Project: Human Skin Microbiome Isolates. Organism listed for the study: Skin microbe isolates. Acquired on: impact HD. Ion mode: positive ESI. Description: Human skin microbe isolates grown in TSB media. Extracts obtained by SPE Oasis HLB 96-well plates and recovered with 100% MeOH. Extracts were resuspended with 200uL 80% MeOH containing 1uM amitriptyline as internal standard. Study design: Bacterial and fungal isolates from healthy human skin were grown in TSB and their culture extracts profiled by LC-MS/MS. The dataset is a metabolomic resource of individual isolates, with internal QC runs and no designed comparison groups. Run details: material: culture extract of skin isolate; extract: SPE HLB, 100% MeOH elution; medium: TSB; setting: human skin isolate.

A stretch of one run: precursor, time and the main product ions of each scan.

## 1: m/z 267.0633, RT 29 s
over 50%: 130.9748; 148.9881; 176.9859 | 15 to 50%: 167.0002; 120.0531; 136.0368; 194.9981; 211.1265 | 4 to 15%: 203.0597; 110.0417

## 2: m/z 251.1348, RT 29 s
over 50%: 195.0929 | 15 to 50%: 167.0955; 125.0442; 110.0423 | 4 to 15%: 98.0294; 178.1128; 251.1339; 194.1081; 196.0958

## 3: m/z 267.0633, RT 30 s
over 50%: 130.9751; 148.9874 | 15 to 50%: 120.0533; 167.0002; 176.9853; 211.1263 | 4 to 15%: 183.1278; 194.9964; 110.0417; 203.0596

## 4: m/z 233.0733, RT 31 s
over 50%: 159.0691 | 15 to 50%: 160.0725; 107.0205 | 4 to 15%: 110.0438; 136.0517; 167.0587; 186.0788; 120.0527; 84.0484; 111.0259

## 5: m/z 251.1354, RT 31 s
over 50%: 195.0935 | 15 to 50%: 167.0947; 110.0418; 125.0441 | 4 to 15%: 98.0292; 178.1139; 136.0367; 194.1091; 251.1349; 120.0539

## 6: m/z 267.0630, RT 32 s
over 50%: 130.9752; 148.9869 | 15 to 50%: 120.0534; 176.9852; 167.0012; 211.1252; 183.1288; 194.9993 | 4 to 15%: 98.0292; 98.9446

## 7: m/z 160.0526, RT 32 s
over 50%: 130.0388 | 15 to 50%: 160.0529; 143.0475; 132.0546; 115.0255; 117.0295 | 4 to 15%: 142.0395; 131.0441; 92.9888; 103.0244

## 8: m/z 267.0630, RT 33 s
over 50%: 130.9750; 148.9874; 120.0525 | 15 to 50%: 166.9996; 211.1255; 176.9853; 183.1294; 194.9984; 267.0621 | 4 to 15%: 136.0487

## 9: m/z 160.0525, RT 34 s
over 50%: 130.0386 | 15 to 50%: 160.0524; 143.0483; 132.0547; 115.0255 | 4 to 15%: 117.0287; 131.0428; 92.9890; 158.0376; 103.0235

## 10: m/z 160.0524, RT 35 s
over 50%: 130.0386 | 15 to 50%: 160.0517; 132.0547; 143.0476; 115.0254; 117.0287 | 4 to 15%: 131.0432; 92.9887; 142.0401; 118.0377

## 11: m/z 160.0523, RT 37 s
over 50%: 130.0388 | 15 to 50%: 143.0474; 132.0546; 160.0529; 115.0270; 117.0291; 92.9884 | 4 to 15%: 131.0432; 142.0401; 112.9626

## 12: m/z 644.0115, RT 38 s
over 50%: 644.0109 | 15 to 50%: 460.2018; 227.0826 | 4 to 15%: 328.1409; 199.0891; 461.2049; 642.3387; 310.1704; 133.0341
